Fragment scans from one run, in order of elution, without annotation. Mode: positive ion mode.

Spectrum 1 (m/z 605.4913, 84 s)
strong (>30%): 545.4889 170.9585 152.9471
medium (5-30%): 575.4838 566.4833 565.9654 545.9888 536.4773 501.4847 489.4819 321.9304 250.9118 247.9324 188.9689 173.9437 172.9500 168.9621 155.9341 154.9475 137.9223 123.9900
weak (<5%): 575.9948 546.4842 537.4849 453.9507 230.9624 170.9210 153.9504

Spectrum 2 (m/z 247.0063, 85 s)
strong (>30%): 187.0018 186.9279 168.9899 159.0065 143.9814 143.0122
medium (5-30%): 204.9418 189.9154 171.9050 168.9193 153.8943 140.9949 125.0012 108.9135 90.9003
weak (<5%): 195.9789 182.0171 181.0361 177.0189 171.9783 167.9967 142.9903 136.0154 134.9498 126.9250 125.9716 109.9861 108.9701

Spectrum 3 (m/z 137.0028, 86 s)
strong (>30%): 95.9985 95.0099 86.9929 77.9866
medium (5-30%): 129.0074 125.0110 111.0006 107.9919 104.0142 102.9262 92.0935 90.9490 86.0020 76.9984
weak (<5%): 120.9626 116.0063 114.0016 108.0111 87.9916 87.9294 78.9896

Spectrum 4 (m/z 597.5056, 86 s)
strong (>30%): 528.4996
medium (5-30%): 565.9694 537.5053 528.9996 519.4946 498.4969 472.4898 339.9436 172.9958 170.9585 154.9851 136.9759
weak (<5%): 545.9939 545.9549 545.4778 529.5002 524.9628 520.4968 519.9837 470.7708 453.9490 433.9482 411.9303 405.9876 399.9939 247.9194 192.0103 158.9797

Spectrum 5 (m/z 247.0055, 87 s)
strong (>30%): 187.0024 186.9280 168.9176 159.0075 143.0112
medium (5-30%): 171.9034 168.9909 153.8938 143.9846 141.0183 140.9936 125.0013
weak (<5%): 185.0078 171.9801 169.9905 161.0034 154.8887 153.9635 143.9403 127.9890 126.9270 125.9938 125.9740 109.9762 108.9674 106.9884 97.0055 90.9021

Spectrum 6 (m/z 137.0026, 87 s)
strong (>30%): 104.0145 95.9991 95.0092 86.9927
medium (5-30%): 120.9800 118.9478 116.0062 99.9886 98.0083 97.0058 87.9285 86.0057 78.9914 78.9655 77.9892
weak (<5%): 123.9776 108.0113 95.0442 89.9969 88.9921 87.9967 87.0309 80.0137 78.0142 77.9747 73.9823

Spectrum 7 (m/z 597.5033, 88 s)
strong (>30%): 537.4968 528.9980 528.5019 519.4945
medium (5-30%): 565.9717 545.4850 539.0092 538.5129 538.0065 529.4963 519.9948 519.7142 507.9951 507.5029 498.4973 472.9870 472.7022 451.4969 395.9898 361.9416 256.9686 247.9335 172.9989 170.9562 154.9894 152.9495 136.9747 117.0076

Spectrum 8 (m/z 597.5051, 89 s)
strong (>30%): 528.4978
medium (5-30%): 565.9643 545.9635 543.9689 538.0215 537.4915 529.9946 529.4921 529.0035 519.4911 507.5019 489.4919 454.9380 451.4969 247.9336 172.9922 170.9583 155.9323 154.9837 136.9752 95.0079
weak (<5%): 545.4946 530.4193 451.9964 451.9600 433.6640 341.9493 256.9622

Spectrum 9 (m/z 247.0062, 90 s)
strong (>30%): 187.0023 186.9281 159.0069 143.9813
medium (5-30%): 189.9152 171.9052 168.9903 168.9173 153.8940 143.0128 140.9962 125.9723 125.0018 109.9751 108.9158 98.9976 90.9045
weak (<5%): 238.8847 204.9397 185.0101 169.9800 161.0159 144.0145 143.9460 126.9244 110.9132 87.9066 80.9888

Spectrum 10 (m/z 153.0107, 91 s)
strong (>30%): 141.0179 140.9801 97.0068 78.9964
medium (5-30%): 141.9867 139.0006 126.9997 123.0079 122.9683 115.0180 111.9875 110.0205 101.0136 90.9800 79.0222
weak (<5%): 138.9474 123.9724 109.9894 109.0079 106.9921 102.9394 102.0105 98.0765 76.9611 70.9580

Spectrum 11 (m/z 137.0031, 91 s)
strong (>30%): 104.0141 95.9983 95.0096 86.9923 86.0043
medium (5-30%): 125.0107 116.0061 108.0119 105.0130 97.0045 94.9861 87.9995 79.0206 77.9870 76.9988
weak (<5%): 118.0001 102.9528 87.9284 81.0905 72.9374

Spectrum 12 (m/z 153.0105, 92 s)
strong (>30%): 141.0165 110.0194 97.0073 78.9968
medium (5-30%): 141.9886 140.9785 138.9887 132.0139 127.0039 123.0094 118.0150 109.0080 108.9884 106.9964 106.9721 104.9946 101.0119 100.9712 100.0033 90.9774 79.0200
weak (<5%): 142.9951 129.9935 122.9713 120.9359 115.0103 100.9932 91.9519

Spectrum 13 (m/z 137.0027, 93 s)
strong (>30%): 104.0138 95.9986 95.0090 86.9926
medium (5-30%): 125.0088 118.9467 116.0056 108.0102 99.0052 97.0043 94.9452 87.9958 87.9254 86.0038 78.0861 77.9859
weak (<5%): 134.9722 119.9197 102.9496 97.9953 88.9944

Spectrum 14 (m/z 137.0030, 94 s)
strong (>30%): 95.9979 95.0093 86.9916 86.0004 77.9891
medium (5-30%): 125.0119 118.0315 116.9972 116.0036 104.9907 104.0116 102.9539 97.9926 97.0005 87.9980 87.9292 86.0391 85.0052 71.0075
weak (<5%): 123.9307 95.9711

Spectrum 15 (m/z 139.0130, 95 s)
strong (>30%): 97.0064 78.9962
medium (5-30%): 124.9666 122.9651 115.0210 88.9901
weak (<5%): 127.9684 123.9697 123.0112 119.9479 118.0146 117.0122 109.0114 106.9716 104.0121 101.9932 97.0724 96.9703 94.9910 87.9958 86.9926 84.9276 80.9949 79.9897 79.8776 79.0223 78.9607 78.0077

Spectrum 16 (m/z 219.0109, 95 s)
strong (>30%): 159.0074
medium (5-30%): 219.0121 158.9528 152.9672 143.9840 142.9653 134.9575 99.0044 97.0085
weak (<5%): 205.9749 200.9960 163.9868 161.9935 159.1664 156.0700 153.9265 153.9073 145.9815 140.9952 128.9449 125.9689 122.0218 110.9838 108.0059 97.0983 84.9488 79.0512 78.9975

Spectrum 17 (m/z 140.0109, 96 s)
strong (>30%): 97.0070 78.9955
medium (5-30%): 136.9111 131.9961 127.9528 125.0006 124.9652 123.9731 119.0171 110.0087 106.9519 99.0014 95.9968 90.9918 88.9914 78.9623
weak (<5%): 117.0143

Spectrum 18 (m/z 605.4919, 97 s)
strong (>30%): 545.4909 170.9573 152.9474
medium (5-30%): 575.4953 566.9794 566.4811 565.9628 545.9873 536.4814 489.4762 247.9315 188.9673 168.9637 155.9334 137.9218
weak (<5%): 575.9979 546.4879 544.4924 527.4811 321.9277 236.9625 186.9720 173.9447 172.9557 171.9579 154.9430 153.9483 150.9505

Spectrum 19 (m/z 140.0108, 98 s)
strong (>30%): 99.0034 97.0078
medium (5-30%): 127.9541 126.9797 125.9744 125.0007 124.9696 122.9655 119.0152 110.0090 101.9759 88.9934 80.9927 79.0193 78.9992 70.9109
weak (<5%): 115.0184 113.0201 106.9903 82.9923

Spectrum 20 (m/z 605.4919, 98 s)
strong (>30%): 545.4866 170.9580 152.9474
medium (5-30%): 576.4914 575.4904 566.4849 565.9619 546.4847 545.9895 544.4952 536.4835 527.4836 431.9420 321.9264 247.9330 188.9694 173.9446 171.9582 168.9629 155.9326 150.9500 137.9241 95.0100
weak (<5%): 575.9909 546.9943 453.9457 433.9494 123.9909

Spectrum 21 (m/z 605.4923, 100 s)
strong (>30%): 545.4883 170.9575 152.9466
medium (5-30%): 575.4913 566.9778 566.4858 565.9724 546.4886 545.9916 536.4857 489.4809 321.9305 250.9150 247.9329 245.9397 188.9676 173.9479 168.9621 155.9338 153.9492 137.9224
weak (<5%): 575.9987 536.9872 342.9209 319.9393 171.9619 153.0117 95.0100

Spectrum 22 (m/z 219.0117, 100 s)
strong (>30%): 159.0068 143.9818
medium (5-30%): 200.9996 158.9549 148.9981 147.0465 145.9814 143.9301 140.9969 134.9572 132.9601 122.9785 107.9613 97.0049
weak (<5%): 193.0246 175.0375 161.9936 157.9745 150.9483 142.9779 132.0405 128.9933 117.0981 116.9655 110.9828 108.9891 80.9930 72.9363

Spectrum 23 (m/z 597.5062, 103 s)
strong (>30%): 528.4979
medium (5-30%): 566.9600 565.9617 545.9606 537.5045 529.4947 529.0011 519.9993 519.4938 507.5028 498.5095 451.4927 319.9407 172.9972 170.9591 136.9741
weak (<5%): 532.4340 519.6105 451.9911 433.9333 404.4865 321.9255 320.9217 248.9103 191.0042 186.9881 154.9913 150.9529

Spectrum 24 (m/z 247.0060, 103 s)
strong (>30%): 187.0025 186.9278 171.9044 168.9897 159.0072 143.9839 143.0131
medium (5-30%): 204.9415 189.9125 168.9160 153.8923 141.0199 140.9943 127.9894 125.0020 108.9149 90.9008
weak (<5%): 173.9048 161.9895 155.8917 144.9862 126.9254 125.9722 124.0860 109.9751 99.0025 98.9260 95.0069

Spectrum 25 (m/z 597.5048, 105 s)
strong (>30%): 528.4993
medium (5-30%): 565.9669 545.9473 545.4810 537.5034 529.4948 528.9957 520.4855 519.4926 507.4974 498.4937 451.4964 152.9487 95.0108
weak (<5%): 537.9927 528.6801 519.9683 472.9945 472.4912 442.4971 433.9534 386.4707 343.0525 341.9384 256.9732 254.9713 202.1834 154.9849

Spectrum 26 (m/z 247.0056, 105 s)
strong (>30%): 187.0013 186.9277 171.9062 168.9914 159.0074 153.8949 143.9850 143.0119
medium (5-30%): 204.9371 189.9123 188.9335 173.9052 168.9158 153.9688 140.9974 125.0017 108.9137 105.0283 90.9032 78.9953
weak (<5%): 229.0310 177.0177 146.0480 137.8251 126.9243 124.0832 99.0023 85.0859

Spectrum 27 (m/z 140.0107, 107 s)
strong (>30%): 125.9744 99.0040 97.0080 80.9909 78.9934
medium (5-30%): 131.9930 129.9694 125.0021 124.9620 120.0269 119.0109 118.9938 110.0083 108.9681 98.8985 90.9787 89.9860 88.9919 87.0031 78.9782

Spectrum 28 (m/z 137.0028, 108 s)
strong (>30%): 104.0139 95.9984 95.0099 86.9926
medium (5-30%): 125.0113 116.0063 99.0061 97.0034 86.0039 77.9879
weak (<5%): 120.0019 118.9880 114.9532 107.9856 107.0007 104.9780 102.9498 97.9861 95.1282 95.0969 88.9910 87.9922 87.9245 87.0914 86.9507 78.9925 78.0136 71.0084

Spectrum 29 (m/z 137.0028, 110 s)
strong (>30%): 95.9980 95.0089
medium (5-30%): 116.0070 104.0130 86.9931 86.0032 77.9866
weak (<5%): 134.9124 133.9525 125.0154 122.9703 121.0539 120.0293 118.9872 108.0100 107.0068 102.9514 97.0055 94.1292 90.9056 89.9977 88.8912 87.9943 86.9765

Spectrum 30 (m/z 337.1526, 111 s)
strong (>30%): 191.0828 154.9666 148.0404 120.0433 84.0433
medium (5-30%): 302.1119 258.9619 257.0920 256.9619 215.9905 201.0871 198.9153 197.9805 192.0748 190.1019 183.0749 174.9953 163.0889 155.0824 152.9701 152.9443 146.0578 134.9563 130.0495 121.0477 110.0603 109.0740 92.0498

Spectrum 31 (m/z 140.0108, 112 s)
strong (>30%): 99.0035 97.0072 78.9965
medium (5-30%): 125.9524 124.9653 120.0125 118.0142 96.9694 94.9719 88.9902 80.9879 77.0187
weak (<5%): 128.9430 127.9489 126.9737 122.9435 120.9898 117.0132 111.0018 104.9582

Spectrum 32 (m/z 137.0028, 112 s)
strong (>30%): 104.0151 95.9986 95.0078 86.9932 86.0046
medium (5-30%): 125.0102 118.9477 116.9936 116.0041 108.9564 106.9917 102.9523 99.0058 97.0051 87.9982 86.1108 85.9879 77.9868
weak (<5%): 109.9872 104.9729 102.9703 95.9768 92.0029 87.9288 84.0812 74.0110 70.0437

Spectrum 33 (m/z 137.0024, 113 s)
strong (>30%): 104.0148 95.9973 95.0090 86.9920 77.9873
medium (5-30%): 125.0090 116.0032 108.0105 97.0025 86.0031
weak (<5%): 120.9638 118.9460 118.0037 107.9900 106.9559 106.0076 104.1341 99.0043 96.0835 95.9742 95.1106 94.9020 91.9874 87.9316 79.0186 76.9912 71.9132

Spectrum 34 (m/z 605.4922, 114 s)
strong (>30%): 545.4883 170.9580 152.9466
medium (5-30%): 575.9901 575.4859 566.9526 566.4894 565.9708 546.4845 545.9939 545.4371 544.4937 536.4890 489.4857 247.9351 188.9682 172.9569 168.9627 155.9314 137.9222
weak (<5%): 576.4846 454.9293 321.9313 268.9308 245.9438 236.9606 173.9467 154.9477

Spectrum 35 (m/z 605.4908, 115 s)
strong (>30%): 545.9915 545.4882 170.9579 155.9328 152.9471
medium (5-30%): 575.4963 567.4755 566.4846 565.9700 546.4868 537.4818 536.4865 489.4894 265.9441 250.9134 247.9357 245.9379 188.9651 173.9480 172.9504 168.9602 150.9516 137.9233
weak (<5%): 566.9457 544.4923 321.9271 171.9559 153.9473

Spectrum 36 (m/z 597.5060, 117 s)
strong (>30%): 528.4989
medium (5-30%): 565.9602 545.9831 537.5147 529.4945 528.9993 520.0059 519.4880 507.5025 498.4983 451.5030 442.4879 440.1774 304.1641 297.0005 173.0009 170.9570 154.9874 136.9723
weak (<5%): 520.1934 454.9366 441.1843 433.9404 395.4836 339.9412 330.9543 152.9479 95.0086

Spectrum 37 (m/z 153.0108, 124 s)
strong (>30%): 140.9785 97.0072
medium (5-30%): 141.9847 141.0167 126.9991 123.0116 122.9708 118.9861 118.0151 110.0185 109.0120 106.9717 104.9949 101.0139 90.9778 88.9910 78.9962 74.9265 70.9030
weak (<5%): 141.9676 137.9245 123.9792 115.0192 106.9898 104.9549 102.0119 100.9931 92.0078

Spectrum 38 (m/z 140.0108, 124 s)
strong (>30%): 124.9635 99.0032 97.0067 78.9943
medium (5-30%): 140.0110 127.9694 126.9803 125.9544 124.9888 123.9769 120.9356 118.9927 115.0344 110.0098 109.9785 108.9910 108.9712 106.9902 104.9559 88.9915 87.0133 83.9017 80.9966
weak (<5%): 109.9392 78.9590

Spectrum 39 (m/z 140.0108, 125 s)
strong (>30%): 124.9654 99.0042 97.0053 78.9965
medium (5-30%): 125.9554 122.9877 119.9977 117.0131 111.8849 110.9876 108.9869 98.0131 97.9927 90.9779 88.9914 80.9943 78.9606 76.9658

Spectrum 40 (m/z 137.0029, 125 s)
strong (>30%): 104.0137 95.9981 95.0090 86.9928
medium (5-30%): 125.0112 116.0074 109.9857 106.9997 96.9981 87.9283 86.0014 84.9177 77.9849 76.9974
weak (<5%): 134.0118 129.0051 126.0105 118.9954 118.9406 105.0016 102.9668 95.8634 92.0492 87.9960 87.9641 78.9968 77.9672 74.9768

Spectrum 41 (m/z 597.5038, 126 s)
strong (>30%): 529.0020 528.4962
medium (5-30%): 565.9723 545.9577 537.5026 528.9467 519.4945 507.5034 451.4925 442.4865 247.9312 188.9678 172.9944 154.9849 136.9710
weak (<5%): 566.9383 545.4743 529.5000 520.4768 519.7474 498.4881 453.9482 433.9393 395.4833 321.9348 173.9500 152.9500 95.0123

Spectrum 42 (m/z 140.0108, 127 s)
strong (>30%): 110.0086 99.0013 97.0061 80.9910 78.9960
medium (5-30%): 133.9934 127.9828 127.9551 126.9600 124.9611 122.9747 120.0281 118.9944 117.9946 117.0107 115.0172 110.9878 109.9790 107.9595 104.9593 101.9948 95.9961 92.9580 90.9868 88.9902 88.9625 81.0171 78.9791

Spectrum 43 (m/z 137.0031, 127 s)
strong (>30%): 104.0142 95.9979 95.0081 86.9933 86.0028
medium (5-30%): 125.0128 120.9582 116.0053 99.0060 97.0015 87.9994 86.8620 77.9875 76.9998
weak (<5%): 134.9754 126.0066 118.9469 117.9997 116.0799 109.9900 107.9923 102.9559 96.8739 94.9114 87.9282 79.0225 78.9927 77.9585

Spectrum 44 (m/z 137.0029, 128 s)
strong (>30%): 95.9990 95.0089 86.9925 86.0030
medium (5-30%): 125.0117 116.0098 108.0088 104.0149 100.9825 87.9997 85.9860 79.0191 77.9858 76.9973
weak (<5%): 119.9184 107.9902 107.0048 105.0027 102.9570 99.0055 98.0225 97.0084 96.9966 96.0335 85.9635 85.9190 82.0068 78.9926

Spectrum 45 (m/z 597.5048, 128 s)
strong (>30%): 528.4977 519.4921
medium (5-30%): 565.9684 545.9653 545.4910 537.5018 529.5054 528.9974 519.9915 507.5096 498.5049 472.4939 454.9241 451.9866 442.4879 172.9962 170.9586 168.9762 154.9852 136.9754 95.0085
weak (<5%): 519.6542 508.5213 453.9593 440.5349 395.4825 204.8873 175.9926

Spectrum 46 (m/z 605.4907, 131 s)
strong (>30%): 545.4896 170.9579 152.9472
medium (5-30%): 576.4916 575.4871 565.9701 545.9893 544.4913 536.4757 489.4805 339.9398 321.9287 247.9320 246.9198 190.9654 188.9701 173.9423 172.9561 171.9593 168.9645 155.9343 137.9220 123.9908
weak (<5%): 575.9959 546.4790 527.4709 299.9302 150.9529

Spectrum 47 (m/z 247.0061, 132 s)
strong (>30%): 187.0020 186.9294 171.9045 168.9914 168.9175 159.0077 153.8949 143.9835 143.0108
medium (5-30%): 189.9172 187.9325 171.9776 140.9951 126.9239 124.9998 109.9697 108.9127 99.0025 90.9024
weak (<5%): 204.9420 173.9034 160.0129 157.0160 144.9342 142.9730 138.9994 97.0046 90.9903

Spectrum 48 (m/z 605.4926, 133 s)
strong (>30%): 545.4848 170.9577 152.9472
medium (5-30%): 575.4883 565.9650 546.4849 545.9886 536.4888 321.9289 247.9280 245.9342 188.9684 173.9440 168.9635 155.9350 137.9249 95.0109
weak (<5%): 566.9828 546.9875 527.4703 489.5049 433.9489 404.0816 339.9362 172.9526 171.9656 136.9238 123.9923

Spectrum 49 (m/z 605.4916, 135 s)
strong (>30%): 545.4890 170.9574 152.9469
medium (5-30%): 575.9974 575.4872 566.9879 566.4786 565.9656 546.4857 545.9871 536.4852 489.4869 321.9358 247.9348 188.9668 173.9448 168.9645 155.9336 154.9434 150.9501
weak (<5%): 544.5010 527.4786 320.9216 293.0722 249.9268 175.9942 171.9569 123.9901

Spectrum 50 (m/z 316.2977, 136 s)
strong (>30%): 316.2962
medium (5-30%): 278.0018 259.2501 242.2110 225.0491 204.1734 201.0212 163.0081 157.0103 156.9638 155.0111 152.9643 138.9967 137.9692 131.0142 130.0844 122.9945 119.0572 115.1224 104.9946 102.0559 98.0965 98.0753 86.0968 84.9602 84.0502 70.0642
weak (<5%): 162.9694

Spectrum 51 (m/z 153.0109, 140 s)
strong (>30%): 97.0071 78.9966
medium (5-30%): 150.9659 142.9983 141.0184 140.9794 140.0104 139.0020 132.0122 123.0105 122.9712 118.0177 110.0187 109.0119 108.9912 106.0588 104.9932 104.9609 101.0132 90.9771 88.9913 70.9571
weak (<5%): 141.9908 130.9351 111.0166 99.9995 90.9447 79.0210

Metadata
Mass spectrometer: Maxis II HD Bruker q-TOF
Study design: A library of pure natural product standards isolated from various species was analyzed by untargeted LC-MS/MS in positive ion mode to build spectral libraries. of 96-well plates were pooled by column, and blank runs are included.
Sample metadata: run type: standard
Study: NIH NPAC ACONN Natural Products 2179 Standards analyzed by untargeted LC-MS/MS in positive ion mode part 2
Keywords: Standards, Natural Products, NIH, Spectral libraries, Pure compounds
